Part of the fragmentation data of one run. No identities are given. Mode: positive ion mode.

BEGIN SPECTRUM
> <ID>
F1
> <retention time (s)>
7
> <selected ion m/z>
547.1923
#	m/z	intensità
1	233.0780	156
2	337.1041	1000
3	338.1071	287
4	339.1141	50
END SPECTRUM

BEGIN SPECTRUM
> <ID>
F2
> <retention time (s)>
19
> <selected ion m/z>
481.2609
#	m/z	intensità
1	142.9490	31
2	180.9740	44
3	216.9912	69
4	247.0033	42
5	337.1035	80
6	365.1058	109
7	481.2599	1000
END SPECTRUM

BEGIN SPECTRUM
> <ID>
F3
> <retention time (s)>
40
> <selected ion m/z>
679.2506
#	m/z	intensità
1	337.1046	476
2	338.1079	115
3	339.1102	23
4	365.1353	1000
5	366.1394	130
6	367.1361	20
END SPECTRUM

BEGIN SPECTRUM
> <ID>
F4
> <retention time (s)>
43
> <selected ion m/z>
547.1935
#	m/z	intensità
1	233.0763	103
2	337.1039	1000
3	338.1071	288
4	339.1025	30
END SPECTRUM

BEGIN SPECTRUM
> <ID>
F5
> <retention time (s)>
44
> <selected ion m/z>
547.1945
#	m/z	intensità
1	233.0764	146
2	234.0822	54
3	337.1036	1000
4	338.1066	273
END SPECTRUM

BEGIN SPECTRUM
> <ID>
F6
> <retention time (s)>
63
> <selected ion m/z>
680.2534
#	m/z	intensità
1	337.1037	458
2	337.1890	27
3	338.1043	46
4	365.1352	1000
5	366.1404	309
6	367.1455	55
7	399.0735	22
END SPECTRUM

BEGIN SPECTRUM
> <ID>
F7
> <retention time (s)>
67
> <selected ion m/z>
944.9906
#	m/z	intensità
1	337.1090	486
2	405.9258	197
3	465.9456	183
4	473.4668	176
5	564.8577	244
6	716.8804	228
7	793.6372	263
8	827.9068	260
9	894.8160	174
10	944.9771	1000
END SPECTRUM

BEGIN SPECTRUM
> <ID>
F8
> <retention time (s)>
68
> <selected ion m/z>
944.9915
#	m/z	intensità
1	143.1073	234
2	337.1039	1000
3	338.0838	224
4	366.1326	234
5	489.9875	229
6	522.1557	183
7	751.9963	180
8	816.7648	175
9	901.8854	195
10	944.9866	946
END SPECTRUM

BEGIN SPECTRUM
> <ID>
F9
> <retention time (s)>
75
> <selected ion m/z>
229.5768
#	m/z	intensità
1	105.0334	1000
2	116.9864	109
3	149.0582	323
4	150.0644	74
5	160.9899	94
6	164.8992	78
7	197.0131	159
8	203.0361	96
9	215.0206	309
10	225.0543	111
END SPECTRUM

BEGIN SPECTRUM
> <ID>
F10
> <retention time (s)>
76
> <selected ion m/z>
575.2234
#	m/z	intensità
1	260.1310	69
2	261.1063	268
3	262.1155	124
4	293.0132	85
5	337.1053	1000
6	338.1068	348
7	365.1332	952
8	366.1322	290
9	400.0810	72
10	481.4132	82
END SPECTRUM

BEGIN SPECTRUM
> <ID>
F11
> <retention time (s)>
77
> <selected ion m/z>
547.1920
#	m/z	intensità
1	187.0567	32
2	216.9015	32
3	233.0819	121
4	233.1341	41
5	234.0666	33
6	334.9204	30
7	337.1029	1000
8	337.1934	44
9	338.1064	246
10	521.7651	31
END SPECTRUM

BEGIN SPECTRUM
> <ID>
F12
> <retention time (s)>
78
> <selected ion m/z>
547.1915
#	m/z	intensità
1	233.0771	117
2	241.9813	61
3	337.1026	1000
4	338.1059	332
5	339.1052	51
6	365.1324	43
7	369.0608	53
8	377.2685	35
9	384.9646	41
10	410.9219	34
END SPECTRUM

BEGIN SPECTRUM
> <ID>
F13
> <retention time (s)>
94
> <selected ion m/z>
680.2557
#	m/z	intensità
1	337.1039	672
2	338.1118	148
3	339.1066	29
4	365.1331	1000
5	366.0973	32
6	366.1398	176
7	367.1494	65
8	409.0603	29
9	478.7347	27
10	598.0089	25
END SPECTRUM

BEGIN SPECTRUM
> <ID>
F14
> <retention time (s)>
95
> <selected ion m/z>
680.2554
#	m/z	intensità
1	129.0520	20
2	233.0743	21
3	243.1030	24
4	337.1036	437
5	338.1073	99
6	365.1356	1000
7	365.3725	24
8	366.1400	289
9	368.1478	23
10	534.6089	20
END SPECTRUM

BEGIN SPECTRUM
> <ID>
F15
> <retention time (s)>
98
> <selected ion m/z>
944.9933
#	m/z	intensità
1	233.0759	198
2	337.1009	449
3	498.9757	209
4	535.7212	230
5	580.8845	195
6	701.8929	253
7	808.8477	190
8	832.5760	190
9	850.6973	319
10	944.9924	1000
END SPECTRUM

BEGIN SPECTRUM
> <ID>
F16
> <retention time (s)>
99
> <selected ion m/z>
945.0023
#	m/z	intensità
1	233.0768	261
2	279.1270	190
3	337.1091	552
4	338.1156	235
5	482.8847	232
6	576.7374	310
7	783.0279	232
8	944.9998	1000
END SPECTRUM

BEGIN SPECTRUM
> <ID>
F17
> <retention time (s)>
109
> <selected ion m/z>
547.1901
#	m/z	intensità
1	105.0321	49
2	233.0773	127
3	285.0620	49
4	337.1039	1000
5	338.1107	127
6	339.1131	38
7	360.9306	51
8	377.4060	47
9	449.0222	45
10	491.3068	41
END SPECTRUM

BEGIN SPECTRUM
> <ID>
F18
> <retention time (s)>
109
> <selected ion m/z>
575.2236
#	m/z	intensità
1	105.0327	59
2	233.0754	81
3	261.1057	230
4	301.0408	81
5	337.1045	1000
6	338.1057	200
7	365.0950	70
8	365.1336	645
9	366.1336	198
10	472.9890	88
END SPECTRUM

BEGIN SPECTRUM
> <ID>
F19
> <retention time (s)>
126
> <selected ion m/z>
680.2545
#	m/z	intensità
1	243.0960	27
2	314.0311	29
3	337.1029	530
4	338.1068	89
5	364.1552	24
6	365.1347	1000
7	366.1379	281
8	367.1285	52
9	517.9131	32
10	538.0081	20
END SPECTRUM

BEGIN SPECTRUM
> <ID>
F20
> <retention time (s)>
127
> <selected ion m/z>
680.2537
#	m/z	intensità
1	243.0972	40
2	337.1050	338
3	338.1093	183
4	339.1077	27
5	365.1375	1000
6	366.1389	131
7	367.1387	66
8	367.1767	20
END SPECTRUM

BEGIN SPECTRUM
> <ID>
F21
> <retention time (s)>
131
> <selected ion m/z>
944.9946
#	m/z	intensità
1	163.0740	184
2	183.0960	172
3	233.0777	132
4	261.1086	230
5	337.0670	160
6	337.1113	140
7	338.1142	280
8	670.7239	120
9	682.6579	128
10	945.0010	1000
END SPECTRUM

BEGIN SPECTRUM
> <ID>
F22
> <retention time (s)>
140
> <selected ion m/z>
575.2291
#	m/z	intensità
1	217.0743	64
2	261.1119	355
3	319.0450	69
4	337.1022	1000
5	338.1053	204
6	365.1344	799
7	366.1373	203
8	367.1559	74
9	398.9755	61
10	517.1011	61
END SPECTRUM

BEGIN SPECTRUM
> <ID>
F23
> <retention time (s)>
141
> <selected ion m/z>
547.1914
#	m/z	intensità
1	144.1126	26
2	150.0619	33
3	233.0778	137
4	234.0792	25
5	235.0783	26
6	337.1040	1000
7	338.1053	187
8	407.0601	39
9	430.8886	24
10	488.9367	22
END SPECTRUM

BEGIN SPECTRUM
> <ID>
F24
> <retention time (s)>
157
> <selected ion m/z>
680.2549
#	m/z	intensità
1	337.1024	538
2	338.1041	117
3	339.1193	43
4	365.1360	1000
5	366.1407	212
6	367.1349	62
END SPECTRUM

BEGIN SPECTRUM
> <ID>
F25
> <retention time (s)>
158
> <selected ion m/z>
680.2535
#	m/z	intensità
1	337.1036	566
2	338.1069	193
3	365.1346	1000
4	366.1384	315
5	367.1395	82
END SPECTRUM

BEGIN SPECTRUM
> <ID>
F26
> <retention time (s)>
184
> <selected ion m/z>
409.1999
#	m/z	intensità
1	149.0608	117
2	201.0633	84
3	215.0215	99
4	251.0835	127
5	278.1592	94
6	349.1895	102
7	391.1929	1000
8	392.1997	176
9	393.2055	87
10	409.1999	547
END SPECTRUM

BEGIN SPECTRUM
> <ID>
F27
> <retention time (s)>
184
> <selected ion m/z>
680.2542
#	m/z	intensità
1	337.1033	513
2	338.1052	117
3	365.1354	1000
4	366.1384	250
5	367.1426	66
END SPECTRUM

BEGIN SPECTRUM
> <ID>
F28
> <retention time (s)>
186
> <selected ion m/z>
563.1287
#	m/z	intensità
1	201.0032	72
2	215.0228	50
3	251.1237	1000
4	252.1272	74
5	337.1024	363
6	338.1059	129
7	365.1336	150
8	403.0889	100
9	517.1155	79
10	518.1246	62
END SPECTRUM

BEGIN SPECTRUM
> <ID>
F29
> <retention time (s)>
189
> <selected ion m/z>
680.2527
#	m/z	intensità
1	243.0985	24
2	337.1042	422
3	338.1071	117
4	365.1349	1000
5	366.1380	229
6	367.1381	30
END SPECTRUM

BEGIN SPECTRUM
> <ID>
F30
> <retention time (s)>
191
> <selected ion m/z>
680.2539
#	m/z	intensità
1	337.1032	495
2	338.1066	72
3	365.1355	1000
4	366.1385	266
END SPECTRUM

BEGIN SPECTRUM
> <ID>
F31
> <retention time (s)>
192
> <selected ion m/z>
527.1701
#	m/z	intensità
1	185.0831	94
2	220.0754	90
3	262.9950	101
4	267.1512	190
5	283.1528	131
6	315.1299	131
7	409.1797	110
8	435.2184	93
9	525.2898	1000
10	527.1710	387
END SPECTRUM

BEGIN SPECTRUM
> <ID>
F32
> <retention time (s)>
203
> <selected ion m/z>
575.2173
#	m/z	intensità
1	207.0965	114
2	233.0805	146
3	261.1124	204
4	262.1070	142
5	263.1245	122
6	337.1044	1000
7	338.1040	111
8	365.1340	791
9	366.1398	145
10	575.2096	346
END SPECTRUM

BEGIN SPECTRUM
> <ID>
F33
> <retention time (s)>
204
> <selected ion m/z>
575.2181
#	m/z	intensità
1	207.0998	74
2	213.1018	47
3	261.1106	263
4	262.1142	76
5	263.1165	85
6	318.1111	48
7	337.1024	1000
8	338.1071	247
9	365.1353	915
10	366.1405	104
END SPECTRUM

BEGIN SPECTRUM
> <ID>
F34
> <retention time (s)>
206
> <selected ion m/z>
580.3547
#	m/z	intensità
1	87.0409	92
2	167.0703	84
3	207.0963	241
4	265.1028	97
5	265.1402	400
6	266.1406	124
7	267.1566	217
8	337.1041	1000
9	338.1054	134
10	365.1371	127
END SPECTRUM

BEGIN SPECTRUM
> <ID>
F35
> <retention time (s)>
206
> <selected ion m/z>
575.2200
#	m/z	intensità
1	149.0597	162
2	181.0516	87
3	233.0743	137
4	261.1101	618
5	262.1132	130
6	337.1032	1000
7	338.1088	248
8	365.1336	801
9	366.1470	154
10	575.2141	413
END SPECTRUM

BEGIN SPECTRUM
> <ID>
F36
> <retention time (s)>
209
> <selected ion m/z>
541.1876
#	m/z	intensità
1	151.0387	142
2	181.0493	195
3	219.0949	128
4	268.1578	133
5	337.1039	166
6	338.1056	106
7	365.1326	114
8	415.1066	108
9	539.2660	1000
10	541.1877	218
END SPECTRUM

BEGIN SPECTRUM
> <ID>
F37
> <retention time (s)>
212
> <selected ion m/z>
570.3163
#	m/z	intensità
1	181.0484	95
2	187.0834	48
3	201.0875	51
4	211.0678	46
5	249.1108	795
6	250.1128	59
7	307.1454	70
8	315.1243	45
9	478.9554	49
10	570.3165	1000
END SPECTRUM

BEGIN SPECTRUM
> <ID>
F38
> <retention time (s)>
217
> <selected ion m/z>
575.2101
#	m/z	intensità
1	250.1127	64
2	251.1166	80
3	261.1117	129
4	262.1143	50
5	267.1549	87
6	329.1294	53
7	337.1039	229
8	365.1386	233
9	366.1342	73
10	575.2100	1000
END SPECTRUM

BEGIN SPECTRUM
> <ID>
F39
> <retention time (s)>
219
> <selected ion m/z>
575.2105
#	m/z	intensità
1	227.1620	190
2	261.1094	296
3	287.0520	274
4	301.1295	213
5	329.1206	158
6	337.1025	1000
7	338.1002	156
8	365.1358	599
9	366.1366	271
10	575.2045	909
END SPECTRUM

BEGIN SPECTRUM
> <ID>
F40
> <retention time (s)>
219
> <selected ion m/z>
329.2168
#	m/z	intensità
1	105.0328	443
2	149.0590	1000
3	155.1057	101
4	163.0367	73
5	191.0797	70
6	203.0518	71
7	211.0639	155
8	229.0725	70
9	261.1019	70
10	301.1410	102
END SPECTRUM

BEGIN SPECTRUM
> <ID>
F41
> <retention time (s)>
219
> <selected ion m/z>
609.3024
#	m/z	intensità
1	181.0468	23
2	267.1561	1000
3	268.1584	127
4	295.1533	24
5	337.1074	24
6	365.1351	132
7	366.1354	33
END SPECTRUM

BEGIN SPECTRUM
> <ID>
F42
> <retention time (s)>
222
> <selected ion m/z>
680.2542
#	m/z	intensità
1	337.1042	455
2	338.1093	98
3	365.1351	1000
4	366.1375	245
5	367.1366	38
END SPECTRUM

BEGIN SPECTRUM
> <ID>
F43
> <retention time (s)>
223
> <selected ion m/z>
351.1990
#	m/z	intensità
1	114.0353	406
2	134.0908	109
3	142.0363	121
4	144.0639	115
5	160.0426	1000
6	164.0751	172
7	173.0617	136
8	181.0516	137
9	215.0219	146
10	349.1888	187
END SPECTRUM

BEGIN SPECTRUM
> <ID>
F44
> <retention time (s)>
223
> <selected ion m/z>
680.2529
#	m/z	intensità
1	243.0982	22
2	337.1042	381
3	338.1093	139
4	365.1344	1000
5	366.1378	304
6	367.1395	32
END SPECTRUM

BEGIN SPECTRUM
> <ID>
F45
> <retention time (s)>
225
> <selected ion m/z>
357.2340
#	m/z	intensità
1	105.0342	593
2	153.0930	133
3	163.0756	1000
4	191.0605	110
5	195.0303	109
6	199.0240	86
7	215.0258	164
8	225.0606	144
9	238.0487	108
10	355.2778	128
END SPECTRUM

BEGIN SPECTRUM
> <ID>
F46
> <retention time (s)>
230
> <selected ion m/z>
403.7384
#	m/z	intensità
1	105.0352	519
2	133.0855	529
3	167.0698	647
4	177.1137	329
5	217.0812	499
6	240.1117	414
7	253.0521	333
8	291.0979	363
9	330.1077	1000
10	353.1046	439
END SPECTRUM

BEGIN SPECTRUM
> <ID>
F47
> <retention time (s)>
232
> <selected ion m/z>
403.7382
#	m/z	intensità
1	109.0649	46
2	133.0850	71
3	233.0792	90
4	247.0978	50
5	259.0829	48
6	262.1013	58
7	272.1492	1000
8	273.1535	157
9	315.0866	61
10	323.1289	75
END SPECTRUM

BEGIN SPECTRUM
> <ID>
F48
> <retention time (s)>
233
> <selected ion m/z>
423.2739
#	m/z	intensità
1	89.0619	188
2	133.0866	402
3	149.0586	120
4	167.0690	1000
5	177.1106	453
6	180.9864	210
7	187.0726	131
8	193.0866	125
9	205.0803	108
10	233.1145	113
END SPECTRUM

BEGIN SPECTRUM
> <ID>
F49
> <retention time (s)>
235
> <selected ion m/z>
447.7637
#	m/z	intensità
1	89.0613	229
2	133.0864	1000
3	149.0566	111
4	175.0980	105
5	177.1096	394
6	215.1259	112
7	221.1313	141
8	247.1294	134
9	263.0813	185
10	407.0670	108
END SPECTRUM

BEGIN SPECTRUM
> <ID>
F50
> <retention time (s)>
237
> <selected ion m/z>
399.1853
#	m/z	intensità
1	191.0757	164
2	193.0718	182
3	211.0910	593
4	229.0914	1000
5	230.0943	283
6	231.0892	160
7	247.1013	974
8	248.1026	274
9	249.0979	147
10	399.1852	134
END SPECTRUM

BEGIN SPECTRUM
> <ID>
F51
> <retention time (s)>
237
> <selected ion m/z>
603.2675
#	m/z	intensità
1	227.0575	116
2	245.0693	273
3	263.0798	584
4	264.0818	42
5	281.0916	34
6	365.1353	54
7	399.1897	38
8	415.1620	1000
9	416.1656	216
10	433.1687	61
END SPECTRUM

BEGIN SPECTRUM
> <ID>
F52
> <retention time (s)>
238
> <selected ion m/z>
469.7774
#	m/z	intensità
1	89.0620	290
2	133.0867	1000
3	177.1126	723
4	221.1370	331
5	233.0745	440
6	240.1142	209
7	259.0898	230
8	263.0771	201
9	283.1779	302
10	467.2576	494
END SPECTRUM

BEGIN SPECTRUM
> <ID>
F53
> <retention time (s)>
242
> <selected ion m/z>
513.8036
#	m/z	intensità
1	133.0852	745
2	166.0935	392
3	173.0779	383
4	177.1137	1000
5	181.0503	343
6	223.1350	394
7	243.1441	336
8	283.1720	334
9	303.1294	469
10	305.1360	394
END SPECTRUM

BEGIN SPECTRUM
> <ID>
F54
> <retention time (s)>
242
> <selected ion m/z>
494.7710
#	m/z	intensità
1	107.0508	370
2	133.0649	493
3	133.0868	891
4	147.0794	299
5	177.0903	354
6	177.1117	550
7	181.0461	300
8	187.1106	355
9	491.7674	369
10	494.7717	1000
END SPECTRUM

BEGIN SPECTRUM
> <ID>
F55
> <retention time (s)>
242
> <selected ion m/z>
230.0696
#	m/z	intensità
1	105.0343	1000
2	106.0370	130
3	149.0596	698
4	150.0641	162
5	160.9921	203
6	179.0024	162
7	181.0357	46
8	197.0106	217
9	202.0174	51
10	215.0222	625
END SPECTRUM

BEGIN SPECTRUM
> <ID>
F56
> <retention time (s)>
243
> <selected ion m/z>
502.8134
#	m/z	intensità
1	133.0859	191
2	215.0208	114
3	233.0769	380
4	267.0548	324
5	285.0643	379
6	295.0474	1000
7	295.1511	151
8	296.0496	99
9	313.0582	959
10	459.1310	86
END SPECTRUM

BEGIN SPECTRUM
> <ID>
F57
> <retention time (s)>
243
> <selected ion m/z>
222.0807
#	m/z	intensità
1	105.0334	469
2	149.0603	145
3	163.0238	167
4	165.0584	63
5	181.0334	295
6	182.0358	93
7	199.0443	1000
8	200.0459	195
9	201.0437	157
10	207.0495	69
END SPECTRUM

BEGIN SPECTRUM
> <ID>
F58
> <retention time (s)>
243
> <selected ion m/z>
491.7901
#	m/z	intensità
1	149.0591	114
2	181.0489	592
3	233.0780	174
4	267.0542	156
5	279.0715	521
6	280.0709	294
7	281.0673	254
8	285.0646	361
9	303.0292	273
10	388.1100	1000
END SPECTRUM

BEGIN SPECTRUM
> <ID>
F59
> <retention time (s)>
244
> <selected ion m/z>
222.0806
#	m/z	intensità
1	105.0337	535
2	149.0598	171
3	163.0244	147
4	165.0599	64
5	181.0354	203
6	189.0409	59
7	199.0447	1000
8	200.0462	163
9	201.0439	109
10	207.0497	66
END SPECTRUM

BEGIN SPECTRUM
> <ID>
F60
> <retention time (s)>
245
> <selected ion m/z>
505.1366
#	m/z	intensità
1	160.9900	131
2	197.0110	342
3	215.0225	772
4	249.0423	225
5	267.0534	595
6	285.0641	1000
7	286.0662	134
8	295.0493	620
9	295.1479	157
10	313.0587	634
END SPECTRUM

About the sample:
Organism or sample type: Homo sapiens
Acquired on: maXis
Study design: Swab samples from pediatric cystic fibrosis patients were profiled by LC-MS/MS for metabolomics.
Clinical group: pediatric cystic fibrosis
Method: maXis LC-MS/MS
Title: Pediatric CF samples
Tags: Cystic fibrosis, pediatric
